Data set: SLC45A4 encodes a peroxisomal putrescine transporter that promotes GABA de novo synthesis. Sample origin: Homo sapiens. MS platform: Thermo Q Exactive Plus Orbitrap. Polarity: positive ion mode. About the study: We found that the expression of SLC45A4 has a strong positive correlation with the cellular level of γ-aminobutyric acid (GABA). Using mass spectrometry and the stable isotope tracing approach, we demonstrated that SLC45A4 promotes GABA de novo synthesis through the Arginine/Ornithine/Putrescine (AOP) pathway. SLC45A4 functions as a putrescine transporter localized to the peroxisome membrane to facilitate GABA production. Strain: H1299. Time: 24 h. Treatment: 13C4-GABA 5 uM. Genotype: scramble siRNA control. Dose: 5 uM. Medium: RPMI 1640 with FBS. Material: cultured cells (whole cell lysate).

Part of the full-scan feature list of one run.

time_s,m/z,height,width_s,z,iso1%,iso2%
401,468.946,5.6e5,8,-,-,-
401,633.452,4.6e5,6,-,-,-
401,868.955,3.3e5,14,-,-,-
401,704.952,8.7e5,10,-,-,-
401,808.937,8.4e5,14,-,-,-
401,890.940,6.0e5,8,1,18,-
401,603.930,5.1e5,7,-,-,-
402,767.936,4.8e5,7,1,16,-
402,550.948,1.3e6,8,-,-,-
402,540.947,1.2e6,9,1,12,-
402,278.944,7.0e5,17,-,-,-
402,521.927,4.5e5,6,-,-,-
402,510.448,3.6e5,6,-,-,-
402,226.987,2.0e7,18,1,5,-
402,622.950,1.1e6,11,-,-,-
402,212.972,6.2e5,18,-,-,-
402,129.957,3.2e5,10,-,-,-
403,644.931,1.1e6,8,-,-,-
403,332.951,1.3e6,9,-,-,-
403,458.944,7.7e5,10,-,-,-
403,562.929,9.8e5,8,-,-,-
403,726.934,9.3e5,8,1,22,-
403,345.987,3.6e5,10,-,-,-
403,249.001,3.2e5,10,-,-,-
404,128.953,2.4e7,21,-,-,-
404,518.965,9.8e5,9,-,-,-
404,411.009,9.5e5,19,1,24,18
404,294.938,7.2e5,9,-,-,-
404,496.958,5.7e5,11,-,-,-
404,414.955,4.5e5,10,-,-,-
404,520.944,3.8e5,7,-,-,-
404,738.915,3.2e5,6,-,-,-
404,398.923,7.6e5,8,-,-,-
405,480.926,9.8e5,8,-,-,-
405,614.953,3.2e5,8,-,-,-
405,106.972,4.8e5,17,-,-,-
405,210.956,1.8e6,11,-,-,-
405,376.941,1.5e6,9,-,-,-
405,624.929,3.5e5,7,-,-,-
405,532.951,3.1e5,8,-,-,-
406,426.987,2.1e6,19,-,-,-
406,542.927,3.5e5,6,-,-,-
406,280.953,3.5e5,12,-,-,-
406,250.948,3.7e6,9,1,4,-
406,316.920,9.5e5,7,-,-,-
406,272.956,4.1e5,9,-,-,-
407,234.917,8.6e5,8,-,-,-
407,261.109,6.2e5,17,-,-,-
408,467.052,1.0e6,4,1,13,-
408,549.055,4.5e5,4,1,19,-
408,491.013,3.4e5,4,-,-,-
408,385.049,2.0e6,5,1,12,-
408,206.027,8.0e5,29,1,22,-
408,296.918,3.5e5,6,-,-,-
408,303.046,5.4e6,5,1,8,2
408,132.065,1.7e6,3,-,-,-
408,168.946,1.1e6,11,-,-,-
408,409.010,8.0e5,5,1,11,-
408,173.078,8.3e5,17,1,9,-
408,166.667,8.0e5,13,-,-,-
409,327.008,1.9e6,6,1,7,-
409,176.029,5.8e5,7,-,-,-
409,215.125,5.8e5,23,-,-,-
409,284.997,4.9e5,8,-,-,-
409,221.044,8.4e6,7,1,6,1
409,255.092,3.2e6,4,1,6,-
409,337.095,1.9e6,3,1,7,-
409,383.203,1.5e6,15,1,20,-
409,371.144,6.9e5,2,1,9,-
409,176.040,4.0e5,4,-,-,-
409,138.044,3.8e5,7,-,-,-
409,216.021,3.5e5,7,-,-,-
410,139.041,3.2e7,7,1,3,1
410,154.058,2.7e6,4,1,5,-
410,261.036,2.0e6,6,-,-,-
410,138.034,1.7e6,6,-,-,-
410,134.019,1.3e6,7,-,-,-
410,136.048,6.3e5,4,-,-,-
410,419.098,4.6e5,5,-,-,-
410,220.037,4.6e5,7,-,-,-
410,305.026,4.5e5,7,-,-,-
410,254.086,3.3e5,3,-,-,-
410,137.028,5.2e5,3,-,-,-
410,461.035,3.6e5,10,-,-,-
410,217.104,5.4e5,18,-,-,-
410,170.032,3.9e5,4,-,-,-
410,328.987,3.3e5,8,-,-,-
411,179.033,8.2e5,8,-,-,-
411,478.323,3.6e5,10,-,-,-
411,361.056,3.5e5,7,-,-,-
411,245.005,7.5e5,8,-,-,-
412,379.032,5.4e5,12,-,-,-
412,281.052,4.1e5,15,1,18,16
412,132.077,2.0e7,8,1,5,1
412,203.223,1.2e6,21,-,-,-
412,93.065,8.1e5,10,-,-,-
412,110.027,7.2e5,8,-,-,-
412,115.117,6.3e5,16,-,-,-
412,100.112,6.0e5,48,-,-,-
412,215.027,3.7e5,14,-,-,-
412,91.052,3.5e5,11,-,-,-
412,132.066,5.1e6,13,-,-,-
412,90.055,1.9e6,10,-,-,-
412,120.070,6.1e5,9,-,-,-
413,154.047,3.6e5,6,-,-,-
413,95.077,6.0e7,11,1,0,-
413,94.071,2.9e6,10,-,-,-
413,96.081,2.1e6,11,1,14,20
413,331.078,3.2e5,12,-,-,-
413,94.080,6.5e5,11,-,-,-
413,239.665,5.4e5,6,2,22,-
413,114.128,4.4e5,13,-,-,-
413,199.049,4.2e5,17,-,-,-
414,297.029,1.1e6,16,-,-,-
414,86.061,3.3e5,20,-,-,-
414,92.059,5.1e5,11,-,-,-
415,256.053,7.2e5,15,-,-,-
416,147.168,7.7e5,19,-,-,-
416,146.165,9.9e6,21,1,0,-
416,129.139,4.9e5,21,-,-,-
416,168.154,4.4e5,13,2,21,-
417,195.624,4.1e5,12,2,30,-
419,180.978,1.9e6,28,-,-,-
420,194.122,9.8e5,12,-,-,-
421,195.128,6.1e6,12,1,8,1
421,72.081,1.9e6,24,-,-,-
421,151.083,3.8e5,11,-,-,-
422,166.051,6.0e5,21,-,-,-
422,199.001,1.3e6,21,-,-,-
423,182.031,8.5e5,19,1,6,-
423,124.024,4.3e5,21,-,-,-
423,140.002,5.1e6,21,1,4,-
423,199.999,4.4e5,22,-,-,-
423,200.996,5.3e5,19,1,6,-
424,181.028,1.2e7,21,-,-,-
424,165.051,5.3e6,23,1,4,15
424,200.023,3.4e6,19,-,-,-
424,89.108,3.4e6,24,1,5,-
424,241.049,1.6e6,18,1,9,-
424,222.054,6.3e5,20,1,9,-
424,225.071,5.4e5,21,-,-,-
425,184.045,8.3e5,21,-,-,-
425,98.976,4.2e5,19,-,-,-
425,158.012,5.8e5,21,1,5,-
427,162.112,1.6e6,9,1,8,-
433,129.066,8.5e5,10,1,6,-
433,120.066,9.5e5,21,1,5,-
434,360.180,3.6e5,330,-,-,-
434,406.279,7.4e5,84,-,-,-
445,79.044,2.1e6,13,-,-,-
447,122.081,7.9e5,27,1,5,-
449,90.055,2.3e6,10,1,4,-
463,361.221,5.7e5,334,-,-,-
464,89.067,5.4e5,2,-,-,-
464,378.248,8.0e5,335,1,21,-
465,88.070,5.0e5,2,-,-,-
467,158.073,4.7e5,3,-,-,-
467,148.080,4.1e5,14,-,-,-
468,130.050,2.2e6,15,-,-,-
468,89.067,1.5e6,5,-,-,-
468,177.087,7.8e5,13,1,14,-
468,84.045,5.9e5,15,-,-,-
469,169.058,1.6e6,13,-,-,-
469,88.061,5.8e5,15,-,-,-
469,158.073,5.3e5,10,-,-,-
469,175.077,2.2e6,12,-,-,-
469,86.061,1.1e6,11,-,-,-
469,329.178,5.8e5,10,1,12,-
469,152.089,5.1e5,15,-,-,-
470,176.083,1.4e7,13,-,-,-
470,192.057,3.1e6,13,-,-,-
470,198.065,1.1e6,19,-,-,-
470,158.060,3.9e5,12,-,-,-
470,351.159,3.6e5,12,-,-,-
470,185.032,3.6e5,12,-,-,-
470,154.102,6.5e7,14,1,6,1
470,136.078,1.5e7,14,1,5,-
470,153.095,1.0e7,14,-,-,-
470,147.076,7.2e6,15,-,-,-
470,104.071,7.1e6,11,1,5,-
470,108.084,4.2e6,11,-,-,-
470,135.072,3.5e6,14,-,-,-
470,107.100,1.4e6,14,-,-,-
470,87.045,1.4e6,12,-,-,-
470,91.058,6.7e5,10,-,-,-
470,87.064,6.0e5,14,-,-,-
470,108.097,5.8e5,14,1,5,-
470,212.155,4.3e5,18,-,-,-
470,89.076,3.2e5,14,-,-,-
470,90.073,1.7e6,13,-,-,-
470,89.067,1.4e6,9,-,-,-
470,88.070,1.0e6,14,-,-,-
470,191.051,5.0e5,13,-,-,-
471,233.075,3.2e5,22,-,-,-
471,345.143,3.3e5,15,1,12,-
475,146.117,7.2e5,12,1,10,-
480,110.057,7.0e5,19,-,-,-
486,155.042,6.7e5,15,-,-,-
488,177.024,4.6e5,18,-,-,-
489,133.061,3.5e6,23,1,4,-
